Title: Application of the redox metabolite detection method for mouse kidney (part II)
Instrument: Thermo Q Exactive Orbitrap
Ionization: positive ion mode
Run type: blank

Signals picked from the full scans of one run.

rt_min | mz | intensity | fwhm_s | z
5.00 | 551.708 | 3.2e5 | 16 | -
5.00 | 684.203 | 2.0e5 | 99 | -
5.00 | 178.123 | 1.7e5 | 24 | -
5.00 | 210.197 | 1.5e5 | 37 | -
5.00 | 415.210 | 1.5e5 | 12 | -
5.00 | 188.129 | 1.2e5 | 16 | -
5.03 | 212.072 | 2.4e5 | 22 | -
5.03 | 405.300 | 1.4e5 | 53 | -
5.03 | 210.170 | 1.2e5 | 22 | -
5.03 | 491.949 | 1.1e5 | 12 | -
5.05 | 171.120 | 5.7e5 | 32 | -
5.05 | 212.129 | 2.5e5 | 47 | -
5.05 | 737.334 | 2.4e5 | 25 | -
5.05 | 212.060 | 2.1e5 | 77 | -
5.05 | 212.065 | 1.8e5 | 21 | -
5.05 | 291.191 | 1.6e5 | 35 | -
5.05 | 185.154 | 1.5e5 | 40 | -
5.05 | 139.123 | 1.4e5 | 38 | -
5.05 | 148.025 | 8.7e4 | 10 | -
5.08 | 447.160 | 3.6e5 | 24 | -
5.08 | 157.170 | 2.8e5 | 50 | -
5.08 | 869.337 | 2.4e5 | 19 | -
5.08 | 231.134 | 2.2e5 | 34 | -
5.08 | 647.247 | 1.9e5 | 27 | -
5.08 | 849.328 | 1.8e5 | 27 | -
5.08 | 194.156 | 1.3e5 | 53 | -
5.08 | 169.086 | 1.1e5 | 13 | -
5.10 | 445.666 | 4.2e5 | 22 | -
5.10 | 171.053 | 1.8e5 | 77 | -
5.10 | 426.181 | 1.5e5 | 21 | -
5.10 | 461.359 | 1.5e5 | 19 | -
5.10 | 181.086 | 1.4e5 | 27 | -
5.10 | 314.147 | 1.3e5 | 29 | -
5.10 | 72.916 | 1.2e5 | 18 | -
5.10 | 282.221 | 1.2e5 | 7 | -
5.10 | 72.915 | 9.4e4 | 19 | -
5.13 | 171.122 | 5.8e5 | 10 | -
5.13 | 461.139 | 5.7e5 | 24 | -
5.13 | 658.249 | 5.0e5 | 24 | -
5.13 | 628.551 | 2.1e5 | 19 | -
5.13 | 308.279 | 2.0e5 | 12 | -
5.13 | 518.433 | 1.6e5 | 16 | -
5.13 | 270.315 | 1.6e5 | 16 | -
5.13 | 111.055 | 1.2e5 | 12 | -
5.13 | 200.164 | 1.2e5 | 12 | -
5.13 | 874.783 | 1.1e5 | 9 | -
5.13 | 686.201 | 1.0e5 | 28 | -
5.13 | 260.149 | 9.8e4 | 9 | -
5.13 | 190.037 | 9.0e4 | 12 | -
5.15 | 173.117 | 4.3e5 | 41 | -
5.15 | 190.098 | 3.6e5 | 46 | -
5.15 | 428.157 | 1.5e5 | 29 | -
5.15 | 474.144 | 1.4e5 | 21 | -
5.15 | 358.980 | 1.3e5 | 40 | -
5.15 | 173.113 | 1.3e5 | 13 | -
5.18 | 212.118 | 2.3e5 | 52 | -
5.18 | 252.997 | 1.7e5 | 66 | -
5.18 | 194.012 | 1.2e5 | 118 | -
5.18 | 104.042 | 1.1e5 | 74 | -
5.18 | 325.176 | 1.0e5 | 10 | -
5.20 | 330.615 | 1.8e5 | 19 | -
5.20 | 238.091 | 1.7e5 | 116 | -
5.20 | 271.132 | 1.4e5 | 34 | -
5.20 | 550.410 | 1.4e5 | 18 | -
5.22 | 197.140 | 2.1e5 | 28 | -
5.22 | 156.138 | 1.4e5 | 46 | -
5.22 | 284.149 | 1.3e5 | 25 | -
5.22 | 656.582 | 1.2e5 | 22 | -
5.25 | 340.122 | 2.5e5 | 44 | -
5.25 | 212.069 | 2.4e5 | 55 | -
5.25 | 327.078 | 1.9e5 | 13 | -
5.25 | 300.202 | 1.4e5 | 22 | -
5.25 | 136.062 | 1.2e5 | 10 | -
5.25 | 708.488 | 1.1e5 | 21 | -
5.27 | 130.086 | 1.7e5 | 13 | -
5.27 | 149.060 | 1.7e5 | 22 | -
5.27 | 194.098 | 1.7e5 | 10 | -
5.27 | 424.363 | 1.5e5 | 24 | -
5.27 | 520.333 | 1.5e5 | 21 | -
5.27 | 136.112 | 1.5e5 | 13 | -
5.27 | 216.095 | 1.4e5 | 16 | -
5.27 | 284.331 | 1.2e5 | 18 | -
5.30 | 88.112 | 1.9e5 | 34 | -
5.30 | 103.956 | 1.3e5 | 13 | -
5.30 | 191.128 | 1.3e5 | 13 | -
5.32 | 211.108 | 1.9e5 | 15 | -
5.32 | 106.086 | 1.7e5 | 77 | -
5.32 | 312.362 | 1.2e5 | 22 | -
5.35 | 262.128 | 1.5e5 | 10 | -
5.35 | 400.306 | 1.3e5 | 13 | -
5.35 | 146.081 | 1.2e5 | 38 | -
5.35 | 337.143 | 1.2e5 | 10 | -
5.35 | 399.347 | 1.1e5 | 18 | -
5.37 | 449.367 | 1.7e5 | 32 | -
5.37 | 380.337 | 1.6e5 | 32 | -
5.37 | 259.148 | 1.5e5 | 35 | -
5.37 | 107.070 | 1.4e5 | 40 | -
5.37 | 305.251 | 1.2e5 | 18 | -
5.37 | 209.153 | 1.2e5 | 34 | -
5.37 | 118.086 | 1.2e5 | 28 | -
